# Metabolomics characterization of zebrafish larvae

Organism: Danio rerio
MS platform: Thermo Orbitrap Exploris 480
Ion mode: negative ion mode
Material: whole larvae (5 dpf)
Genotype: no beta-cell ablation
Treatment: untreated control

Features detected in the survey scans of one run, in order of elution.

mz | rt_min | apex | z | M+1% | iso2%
146.082 | 6.21 | 1.9e5 | - | - | -
404.138 | 6.21 | 1.9e5 | - | - | -
221.067 | 6.21 | 1.8e5 | - | - | -
244.100 | 6.21 | 1.7e5 | - | - | -
236.034 | 6.21 | 1.6e5 | - | - | -
494.254 | 6.21 | 1.5e5 | 2 | 34 | -
328.151 | 6.21 | 1.4e5 | - | - | -
180.082 | 6.21 | 1.4e5 | - | - | -
353.162 | 6.21 | 1.3e5 | 2 | 71 | -
362.084 | 6.21 | 1.2e5 | - | - | -
150.994 | 6.21 | 1.2e5 | - | - | -
300.040 | 6.21 | 1.0e5 | - | - | -
436.146 | 6.21 | 9.9e4 | - | - | -
223.028 | 6.21 | 9.3e4 | - | - | -
260.096 | 6.21 | 8.4e4 | - | - | -
263.104 | 6.21 | 8.2e4 | - | - | -
339.166 | 6.21 | 8.0e4 | - | - | -
404.121 | 6.21 | 6.7e4 | - | - | -
266.009 | 6.21 | 6.6e4 | - | - | -
291.126 | 6.21 | 6.4e4 | - | - | -
276.091 | 6.21 | 6.4e4 | - | - | -
216.088 | 6.21 | 6.2e4 | - | - | -
300.107 | 6.21 | 6.1e4 | - | - | -
211.109 | 6.21 | 6.0e4 | - | - | -
287.144 | 6.21 | 5.9e4 | - | - | -
153.099 | 6.21 | 5.9e4 | - | - | -
158.046 | 6.21 | 5.9e4 | - | - | -
418.137 | 6.21 | 5.6e4 | - | - | -
152.996 | 6.22 | 3.3e5 | - | - | -
403.162 | 6.22 | 3.2e5 | 1 | 26 | -
341.037 | 6.22 | 2.9e5 | - | - | -
119.035 | 6.22 | 2.9e5 | - | - | -
95.025 | 6.22 | 2.9e5 | - | - | -
207.087 | 6.22 | 2.6e5 | - | - | -
328.045 | 6.22 | 2.4e5 | - | - | -
565.200 | 6.22 | 2.4e5 | - | - | -
198.035 | 6.22 | 2.0e5 | - | - | -
167.079 | 6.22 | 2.0e5 | - | - | -
385.572 | 6.22 | 1.8e5 | - | - | -
305.018 | 6.22 | 1.8e5 | - | - | -
154.044 | 6.22 | 1.6e5 | - | - | -
316.043 | 6.22 | 1.4e5 | - | - | -
342.060 | 6.22 | 1.3e5 | - | - | -
215.056 | 6.22 | 1.3e5 | - | - | -
282.084 | 6.22 | 1.1e5 | - | - | -
379.172 | 6.22 | 1.1e5 | - | - | -
385.070 | 6.22 | 1.0e5 | - | - | -
237.055 | 6.22 | 9.5e4 | - | - | -
314.057 | 6.22 | 8.8e4 | - | - | -
171.066 | 6.22 | 7.8e4 | - | - | -
139.897 | 6.22 | 7.8e4 | - | - | -
159.066 | 6.22 | 6.4e4 | - | - | -
217.072 | 6.22 | 6.2e4 | - | - | -
369.178 | 6.23 | 5.5e5 | 1 | 16 | -
116.035 | 6.23 | 5.3e5 | - | - | -
75.009 | 6.23 | 2.8e5 | - | - | -
287.125 | 6.23 | 2.6e5 | - | - | -
693.185 | 6.23 | 2.1e5 | - | - | -
174.077 | 6.23 | 1.8e5 | - | - | -
529.129 | 6.23 | 1.7e5 | - | - | -
156.006 | 6.23 | 1.4e5 | - | - | -
231.099 | 6.23 | 1.3e5 | - | - | -
290.034 | 6.23 | 1.3e5 | - | - | -
214.029 | 6.23 | 1.3e5 | - | - | -
130.051 | 6.23 | 1.1e5 | - | - | -
77.015 | 6.23 | 1.1e5 | - | - | -
159.041 | 6.23 | 9.9e4 | - | - | -
185.082 | 6.23 | 9.5e4 | - | - | -
196.987 | 6.23 | 8.5e4 | - | - | -
455.131 | 6.23 | 8.4e4 | - | - | -
538.116 | 6.23 | 8.3e4 | - | - | -
414.137 | 6.23 | 6.6e4 | - | - | -
311.089 | 6.23 | 6.5e4 | - | - | -
198.992 | 6.23 | 6.2e4 | - | - | -
319.101 | 6.23 | 5.9e4 | - | - | -
271.082 | 6.23 | 5.7e4 | - | - | -
144.030 | 6.23 | 5.7e4 | - | - | -
302.136 | 6.23 | 5.3e4 | - | - | -
142.051 | 6.23 | 5.2e4 | - | - | -
145.014 | 6.24 | 3.9e5 | - | - | -
317.073 | 6.24 | 3.8e5 | - | - | -
216.999 | 6.24 | 3.6e5 | - | - | -
215.104 | 6.24 | 3.1e5 | - | - | -
163.061 | 6.24 | 3.0e5 | - | - | -
154.966 | 6.24 | 2.7e5 | - | - | -
171.030 | 6.24 | 2.6e5 | - | - | -
209.012 | 6.24 | 2.4e5 | - | - | -
96.020 | 6.24 | 2.3e5 | - | - | -
278.070 | 6.24 | 2.2e5 | - | - | -
211.001 | 6.24 | 2.1e5 | - | - | -
225.088 | 6.24 | 2.0e5 | - | - | -
446.014 | 6.24 | 1.8e5 | - | - | -
305.045 | 6.24 | 1.8e5 | - | - | -
300.193 | 6.24 | 1.6e5 | - | - | -
159.030 | 6.24 | 1.6e5 | - | - | -
387.053 | 6.24 | 1.6e5 | - | - | -
137.036 | 6.24 | 1.6e5 | - | - | -
216.018 | 6.24 | 1.6e5 | - | - | -
187.073 | 6.24 | 1.5e5 | - | - | -
147.030 | 6.24 | 1.3e5 | - | - | -
176.056 | 6.24 | 1.3e5 | - | - | -
293.081 | 6.24 | 1.2e5 | - | - | -
391.139 | 6.24 | 1.1e5 | - | - | -
144.067 | 6.24 | 1.1e5 | - | - | -
74.025 | 6.24 | 1.0e5 | - | - | -
144.006 | 6.24 | 1.0e5 | - | - | -
267.073 | 6.24 | 9.1e4 | - | - | -
316.069 | 6.24 | 7.8e4 | - | - | -
225.019 | 6.24 | 7.3e4 | - | - | -
403.088 | 6.24 | 6.3e4 | - | - | -
397.246 | 6.24 | 6.1e4 | - | - | -
175.061 | 6.24 | 6.1e4 | - | - | -
160.922 | 6.24 | 5.8e4 | - | - | -
799.559 | 6.24 | 5.4e4 | - | - | -
393.136 | 6.24 | 5.3e4 | - | - | -
183.029 | 6.25 | 4.9e5 | - | - | -
199.073 | 6.25 | 2.1e5 | - | - | -
165.005 | 6.25 | 2.1e5 | - | - | -
538.201 | 6.25 | 2.0e5 | - | - | -
179.056 | 6.25 | 1.5e5 | - | - | -
365.071 | 6.25 | 1.5e5 | - | - | -
544.128 | 6.25 | 1.1e5 | - | - | -
96.960 | 6.25 | 9.7e4 | - | - | -
171.041 | 6.25 | 9.7e4 | - | - | -
506.262 | 6.25 | 8.3e4 | - | - | -
414.236 | 6.25 | 7.2e4 | - | - | -
304.138 | 6.25 | 7.2e4 | - | - | -
194.997 | 6.25 | 7.1e4 | - | - | -
250.023 | 6.25 | 7.0e4 | - | - | -
480.239 | 6.25 | 6.6e4 | 2 | 48 | -
317.231 | 6.25 | 6.1e4 | - | - | -
302.212 | 6.25 | 6.0e4 | - | - | -
190.054 | 6.25 | 5.9e4 | - | - | -
138.020 | 6.25 | 5.8e4 | - | - | -
179.029 | 6.26 | 5.5e5 | - | - | -
217.083 | 6.26 | 3.1e5 | - | - | -
192.051 | 6.26 | 2.4e5 | - | - | -
247.112 | 6.26 | 1.6e5 | - | - | -
297.090 | 6.26 | 1.5e5 | - | - | -
167.061 | 6.26 | 1.3e5 | - | - | -
259.013 | 6.26 | 1.3e5 | - | - | -
340.224 | 6.26 | 9.2e4 | - | - | -
163.025 | 6.26 | 8.3e4 | - | - | -
588.143 | 6.26 | 8.1e4 | - | - | -
242.078 | 6.26 | 7.8e4 | - | - | -
166.013 | 6.26 | 7.5e4 | - | - | -
762.943 | 6.26 | 6.7e4 | 2 | 122 | -
265.119 | 6.26 | 6.6e4 | - | - | -
236.059 | 6.26 | 6.1e4 | - | - | -
94.005 | 6.26 | 5.8e4 | - | - | -
85.030 | 6.28 | 3.0e5 | - | - | -
343.123 | 6.28 | 2.7e5 | - | - | -
481.246 | 6.28 | 2.5e5 | 2 | 63 | -
317.126 | 6.28 | 1.8e5 | - | - | -
482.254 | 6.28 | 1.7e5 | 2 | 48 | -
279.135 | 6.28 | 1.7e5 | - | - | -
221.093 | 6.28 | 1.4e5 | - | - | -
250.058 | 6.28 | 1.4e5 | - | - | -
178.026 | 6.28 | 1.3e5 | - | - | -
261.028 | 6.28 | 1.3e5 | - | - | -
474.236 | 6.28 | 1.0e5 | - | - | -
775.952 | 6.28 | 9.6e4 | - | - | -
189.040 | 6.28 | 9.1e4 | - | - | -
330.204 | 6.28 | 8.7e4 | - | - | -
134.036 | 6.28 | 8.7e4 | - | - | -
286.177 | 6.28 | 7.7e4 | - | - | -
748.928 | 6.28 | 5.8e4 | - | - | -
429.091 | 6.28 | 5.2e4 | - | - | -
244.015 | 6.29 | 2.6e5 | - | - | -
111.009 | 6.29 | 2.5e5 | - | - | -
199.038 | 6.29 | 2.1e5 | - | - | -
251.104 | 6.29 | 1.6e5 | - | - | -
210.044 | 6.29 | 1.4e5 | - | - | -
304.034 | 6.29 | 1.1e5 | - | - | -
96.970 | 6.29 | 1.1e5 | - | - | -
162.893 | 6.29 | 9.6e4 | - | - | -
245.971 | 6.29 | 5.3e4 | - | - | -
108.029 | 6.29 | 5.2e4 | - | - | -
350.109 | 6.29 | 5.1e4 | - | - | -
720.897 | 6.30 | 4.4e5 | 2 | 79 | -
76.040 | 6.30 | 3.1e5 | - | - | -
180.053 | 6.30 | 2.1e5 | - | - | -
215.140 | 6.30 | 2.1e5 | - | - | -
385.246 | 6.30 | 1.6e5 | - | - | -
134.049 | 6.30 | 1.3e5 | - | - | -
344.040 | 6.30 | 1.2e5 | - | - | -
119.026 | 6.30 | 1.2e5 | - | - | -
316.188 | 6.30 | 1.1e5 | - | - | -
227.168 | 6.30 | 6.7e4 | - | - | -
261.124 | 6.30 | 5.9e4 | - | - | -
292.130 | 6.31 | 8.6e4 | - | - | -
388.091 | 6.31 | 6.0e4 | - | - | -
232.925 | 6.31 | 5.5e4 | - | - | -
178.053 | 6.32 | 4.0e5 | - | - | -
200.024 | 6.32 | 3.9e5 | - | - | -
242.034 | 6.32 | 3.5e5 | - | - | -
210.104 | 6.32 | 2.1e5 | - | - | -
227.961 | 6.32 | 1.7e5 | - | - | -
728.894 | 6.32 | 1.2e5 | 2 | 85 | -
256.109 | 6.32 | 1.1e5 | - | - | -
